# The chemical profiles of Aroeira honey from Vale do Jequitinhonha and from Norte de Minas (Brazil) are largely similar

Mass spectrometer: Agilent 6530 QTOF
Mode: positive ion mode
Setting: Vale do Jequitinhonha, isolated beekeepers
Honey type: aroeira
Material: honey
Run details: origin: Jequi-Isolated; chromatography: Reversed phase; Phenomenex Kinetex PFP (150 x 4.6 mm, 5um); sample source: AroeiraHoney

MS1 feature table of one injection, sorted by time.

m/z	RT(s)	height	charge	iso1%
414.273	579	1.4e3	-	-
350.114	579	1.2e3	-	-
111.044	579	1.1e3	-	-
345.149	579	9.9e2	-	-
123.097	579	2.3e3	-	-
261.130	579	2.1e3	-	-
179.069	579	1.2e3	-	-
166.087	580	2.0e3	-	-
134.894	580	1.3e3	-	-
311.140	580	1.2e3	-	-
145.178	580	3.3e3	-	-
267.117	580	1.7e3	-	-
276.178	580	1.1e3	-	-
334.223	581	3.1e3	-	-
217.107	581	1.4e3	-	-
132.044	581	1.0e3	-	-
335.107	581	1.5e3	-	-
116.931	581	1.2e3	-	-
103.054	581	1.2e3	-	-
158.095	581	1.1e3	-	-
126.092	581	9.5e2	-	-
267.114	582	1.5e3	-	-
263.118	582	3.1e3	1	23
181.077	582	2.4e3	-	-
195.066	582	2.2e3	-	-
367.130	582	1.7e3	-	-
158.059	582	1.6e3	-	-
175.087	582	1.3e3	-	-
164.070	583	1.5e3	-	-
137.061	583	1.3e3	-	-
118.065	583	1.1e3	-	-
441.296	583	9.2e2	-	-
352.109	583	1.5e3	-	-
303.139	584	2.0e3	-	-
399.128	584	1.5e3	-	-
363.197	584	1.0e3	-	-
110.070	584	9.9e2	-	-
123.045	584	2.5e3	-	-
271.086	584	1.6e3	-	-
111.089	584	1.0e3	-	-
105.046	584	9.5e2	-	-
123.118	584	9.3e2	-	-
149.064	585	1.8e3	-	-
209.115	585	2.3e3	-	-
345.152	585	1.4e3	-	-
127.073	585	1.2e3	-	-
207.033	585	1.1e3	-	-
253.105	586	2.6e3	-	-
261.129	586	2.2e3	-	-
533.222	586	2.0e3	-	-
171.056	587	1.9e3	-	-
136.112	587	1.4e3	-	-
317.115	587	1.0e3	-	-
128.107	587	9.4e2	-	-
234.150	588	1.8e3	-	-
175.921	588	1.0e3	-	-
415.256	588	2.0e3	-	-
195.094	588	1.5e3	-	-
382.148	588	1.5e3	-	-
363.111	588	1.0e3	-	-
243.115	589	2.1e3	-	-
432.281	589	2.0e3	-	-
141.961	589	1.3e3	-	-
127.040	589	1.2e3	-	-
347.121	589	1.9e3	-	-
331.130	589	1.7e3	-	-
160.076	589	1.5e3	-	-
388.132	589	1.1e3	-	-
150.129	589	1.0e3	-	-
122.055	590	1.5e3	-	-
365.109	590	1.2e3	-	-
149.059	591	1.7e3	-	-
152.981	591	1.3e3	-	-
201.125	591	1.0e3	-	-
244.940	591	1.8e3	-	-
213.104	591	1.4e3	-	-
363.117	591	1.0e3	-	-
414.270	592	1.8e3	-	-
140.958	592	9.7e2	-	-
273.125	592	2.4e3	-	-
439.185	592	1.4e3	-	-
102.944	592	9.7e2	-	-
451.215	593	2.2e3	-	-
267.063	593	1.9e3	-	-
227.117	593	1.3e3	-	-
130.030	593	9.7e2	-	-
305.157	593	1.7e3	-	-
279.158	593	1.4e3	-	-
348.111	593	1.2e3	-	-
250.147	594	1.7e3	-	-
201.120	594	1.4e3	-	-
127.075	594	1.3e3	-	-
192.112	594	1.0e3	-	-
204.139	594	2.3e3	-	-
513.157	594	2.0e3	-	-
335.097	594	1.3e3	-	-
393.214	594	1.0e3	-	-
153.138	594	1.0e3	-	-
533.219	595	1.5e3	-	-
125.096	595	1.6e3	-	-
307.116	595	1.4e3	-	-
355.197	595	1.0e3	-	-
131.085	596	2.8e3	-	-
172.039	596	1.9e3	-	-
297.098	596	1.5e3	-	-
145.102	596	1.2e3	-	-
170.118	596	1.1e3	-	-
116.105	596	1.0e3	-	-
460.161	596	9.9e2	-	-
446.799	596	9.6e2	-	-
304.176	596	3.0e3	-	-
149.096	596	2.8e3	-	-
121.101	596	1.3e3	-	-
251.091	596	1.1e3	-	-
142.123	597	2.2e3	-	-
360.135	597	1.7e3	-	-
183.101	597	1.5e3	-	-
212.083	597	1.3e3	-	-
225.107	597	9.8e2	-	-
123.081	597	9.4e2	-	-
337.090	597	2.3e3	-	-
210.115	597	1.4e3	-	-
465.195	597	1.0e3	-	-
360.107	598	3.3e3	-	-
308.112	598	1.5e3	-	-
349.182	598	1.2e3	-	-
518.166	598	1.1e3	-	-
122.133	598	1.1e3	-	-
134.942	598	9.3e2	-	-
110.070	598	1.5e3	-	-
352.212	598	1.2e3	-	-
267.114	598	1.1e3	-	-
194.118	599	2.0e3	-	-
186.149	599	1.4e3	-	-
126.967	599	1.0e3	-	-
193.930	599	9.8e2	-	-
159.067	599	9.8e2	-	-
338.156	599	9.3e2	-	-
259.150	599	1.2e3	-	-
325.132	599	1.1e3	-	-
391.157	600	2.1e3	1	27
267.064	600	1.9e3	-	-
223.064	600	1.1e3	-	-
116.072	600	1.0e3	-	-
155.108	600	9.3e2	-	-
384.156	600	3.0e3	1	28
226.142	600	1.7e3	-	-
119.086	601	1.2e3	-	-
158.096	601	1.1e3	-	-
399.157	601	1.6e3	1	37
367.070	601	1.4e3	-	-
311.141	601	1.3e3	-	-
289.085	601	1.1e3	-	-
373.036	602	1.9e3	-	-
348.109	602	1.6e3	-	-
333.153	602	1.8e3	-	-
443.801	602	1.4e3	-	-
371.168	602	1.3e3	-	-
373.042	602	1.2e3	-	-
114.066	602	1.1e3	-	-
137.060	602	1.0e3	-	-
393.108	603	1.8e3	-	-
371.127	603	1.3e3	-	-
273.093	603	1.2e3	-	-
261.128	603	2.1e3	-	-
126.948	603	1.1e3	-	-
158.099	603	9.3e2	-	-
155.033	604	1.3e3	-	-
287.105	604	1.1e3	-	-
383.153	604	1.0e3	-	-
179.071	604	2.8e3	-	-
363.199	604	2.5e3	-	-
323.056	604	9.5e2	-	-
367.129	605	2.1e3	-	-
265.022	605	1.4e3	-	-
123.117	605	1.9e3	-	-
259.152	605	1.6e3	-	-
135.081	605	1.6e3	-	-
341.265	605	1.1e3	-	-
371.163	606	2.5e3	1	23
127.040	606	1.3e3	-	-
289.159	606	1.1e3	-	-
413.060	606	1.1e3	-	-
141.005	606	1.0e3	-	-
429.033	606	9.8e2	-	-
206.082	606	3.5e3	-	-
150.091	606	3.4e3	-	-
158.061	606	3.1e3	-	-
132.045	606	3.0e3	-	-
133.064	606	2.4e3	-	-
255.110	606	2.3e3	-	-
231.077	606	2.1e3	-	-
151.113	606	1.6e3	-	-
150.126	606	1.6e3	-	-
233.138	606	9.4e2	-	-
136.076	607	3.0e3	-	-
423.087	607	2.9e3	-	-
113.964	607	2.3e3	-	-
160.077	607	2.0e3	-	-
189.044	607	1.2e3	-	-
377.090	607	1.2e3	-	-
338.343	607	1.0e3	-	-
104.052	607	9.2e2	-	-
148.076	607	3.3e3	-	-
300.124	607	2.9e3	-	-
343.134	607	1.1e3	-	-
207.033	607	1.1e3	-	-
184.007	607	9.7e2	-	-
207.099	607	9.5e2	-	-
162.091	608	2.0e3	-	-
352.106	608	1.9e3	-	-
476.307	608	1.9e3	-	-
367.071	608	1.7e3	-	-
232.030	608	1.4e3	-	-
188.037	608	1.2e3	-	-
314.130	608	3.0e3	-	-
103.055	608	2.0e3	-	-
459.280	608	1.6e3	-	-
273.183	608	1.6e3	-	-
425.173	608	1.2e3	-	-
107.050	608	1.1e3	-	-
333.186	609	2.2e3	-	-
350.178	609	2.0e3	-	-
303.147	609	1.3e3	-	-
579.292	609	1.1e3	-	-
315.157	609	2.5e3	-	-
122.129	609	1.1e3	-	-
121.029	610	2.9e3	-	-
279.159	610	1.2e3	-	-
161.060	610	2.4e3	-	-
310.161	610	1.7e3	-	-
391.285	610	1.6e3	1	41
227.110	611	3.4e3	1	23
159.012	611	1.1e3	-	-
180.100	611	1.1e3	-	-
517.225	611	1.1e3	-	-
164.928	611	1.0e3	-	-
134.060	611	2.4e3	-	-
317.147	611	1.3e3	-	-
259.151	611	1.2e3	-	-
245.099	611	9.3e2	-	-
153.139	612	1.1e3	-	-
127.040	612	1.1e3	-	-
317.120	612	2.6e3	-	-
150.113	612	1.8e3	-	-
245.078	612	1.2e3	-	-
211.086	612	1.1e3	-	-
347.167	612	9.9e2	-	-
283.107	612	9.8e2	-	-
105.034	612	9.6e2	-	-
495.243	613	1.6e3	-	-
305.159	613	1.5e3	-	-
181.086	613	1.3e3	-	-
388.134	613	1.2e3	-	-
209.155	613	1.1e3	-	-
150.128	613	1.8e3	-	-
207.034	613	1.2e3	-	-
943.991	614	1.8e3	-	-
137.059	614	1.4e3	-	-
321.095	614	1.3e3	-	-
349.179	614	1.2e3	-	-
305.155	614	1.2e3	-	-
959.963	614	9.4e2	-	-
420.154	614	2.7e3	1	42
353.150	614	1.4e3	-	-
353.303	614	1.1e3	-	-
352.099	614	9.4e2	-	-
271.204	614	9.4e2	-	-
241.944	615	2.4e3	-	-
133.064	615	1.3e3	-	-
179.068	615	1.2e3	-	-
223.101	615	9.7e2	-	-
394.168	615	9.5e2	-	-
335.097	615	1.8e3	-	-
279.161	615	1.7e3	-	-
924.017	615	1.2e3	-	-
297.095	615	1.2e3	-	-
262.110	615	1.1e3	-	-
152.980	615	1.1e3	-	-
379.284	615	9.7e2	-	-
350.103	615	9.2e2	-	-
324.124	616	2.5e3	-	-
279.157	616	1.5e3	-	-
141.002	616	1.2e3	-	-
323.137	616	1.2e3	-	-
126.948	616	9.6e2	-	-
146.060	616	2.7e3	-	-
382.148	616	1.5e3	-	-
313.175	616	1.4e3	-	-
126.968	616	1.2e3	-	-
257.136	616	9.6e2	-	-
101.963	616	9.5e2	-	-
179.071	617	1.3e3	-	-
308.114	617	1.2e3	-	-
338.096	617	1.2e3	-	-
135.044	617	2.9e3	-	-
119.086	617	2.4e3	-	-
165.128	617	1.7e3	-	-
316.148	617	1.5e3	-	-
161.131	617	1.4e3	-	-
147.117	617	1.2e3	-	-
416.248	618	1.8e3	-	-
439.188	618	1.2e3	-	-
311.140	618	1.2e3	-	-
185.110	618	9.6e2	-	-
475.203	618	9.5e2	-	-
317.121	618	2.1e3	-	-
121.099	618	1.9e3	-	-
356.175	618	1.6e3	-	-
150.128	618	1.5e3	-	-
127.073	618	1.2e3	-	-
123.117	618	1.1e3	-	-
135.115	618	1.0e3	-	-
310.123	618	9.6e2	-	-
399.223	618	9.4e2	-	-
164.930	618	9.4e2	-	-
348.106	619	2.3e3	-	-
311.142	619	1.5e3	-	-
186.150	619	1.4e3	-	-
293.127	619	1.3e3	-	-
144.102	619	9.9e2	-	-
270.113	619	3.4e3	1	31
378.094	619	1.9e3	-	-
382.151	619	1.5e3	-	-
348.134	619	9.9e2	-	-
317.147	619	9.6e2	-	-
159.084	619	9.2e2	-	-
258.113	620	2.0e3	-	-
122.065	620	1.4e3	-	-
372.075	620	1.3e3	-	-
109.041	620	1.1e3	-	-
349.181	620	1.0e3	-	-
289.126	620	2.3e3	-	-
316.120	620	1.3e3	-	-
144.082	620	1.2e3	-	-
402.167	620	1.1e3	-	-
367.129	621	2.2e3	-	-
241.115	621	1.1e3	-	-
141.001	621	1.0e3	-	-
170.997	621	1.0e3	-	-
435.185	621	1.3e3	-	-
325.272	621	1.1e3	-	-
213.103	622	2.9e3	-	-
150.126	622	1.9e3	-	-
361.140	622	1.5e3	-	-
195.092	622	2.5e3	-	-
283.108	622	1.4e3	-	-
207.030	622	1.2e3	-	-
437.237	622	9.3e2	-	-
144.079	623	1.4e3	-	-
309.123	623	1.4e3	-	-
365.107	623	1.4e3	-	-
104.109	623	1.1e3	-	-
216.123	623	1.0e3	-	-
135.118	624	1.0e3	-	-
309.099	624	1.6e3	-	-
347.171	624	1.1e3	-	-
126.967	624	1.0e3	-	-
123.081	625	2.9e3	-	-
185.071	625	1.9e3	-	-
351.172	625	1.7e3	-	-
139.007	625	1.4e3	-	-
248.134	625	1.1e3	-	-
116.933	625	1.1e3	-	-
166.088	625	9.2e2	-	-
189.128	625	2.1e3	-	-
150.113	625	1.9e3	-	-
165.128	625	1.5e3	-	-
207.099	625	1.2e3	-	-
249.108	625	1.0e3	-	-
208.143	625	9.7e2	-	-
197.072	626	1.8e3	-	-
233.137	626	1.0e3	-	-
321.094	626	9.5e2	-	-
503.308	626	1.3e3	-	-
353.114	626	1.2e3	-	-
287.111	627	2.2e3	-	-
121.029	627	2.2e3	-	-
128.952	627	1.3e3	-	-
139.077	627	1.2e3	-	-
124.991	627	1.1e3	-	-
137.059	627	1.1e3	-	-
135.081	627	1.0e3	-	-
353.153	627	1.0e3	-	-
197.070	628	1.6e3	-	-
520.333	628	1.4e3	-	-
211.006	628	1.2e3	-	-
399.187	628	1.1e3	-	-
123.117	628	2.7e3	-	-
263.127	628	2.3e3	-	-
356.184	628	1.9e3	-	-
219.060	628	1.6e3	-	-
328.146	628	1.5e3	-	-
235.025	628	1.4e3	-	-
184.087	628	1.2e3	-	-
194.118	628	1.1e3	-	-
128.145	628	1.0e3	-	-
377.122	628	9.4e2	-	-
195.033	629	2.7e3	-	-
312.165	629	1.8e3	-	-
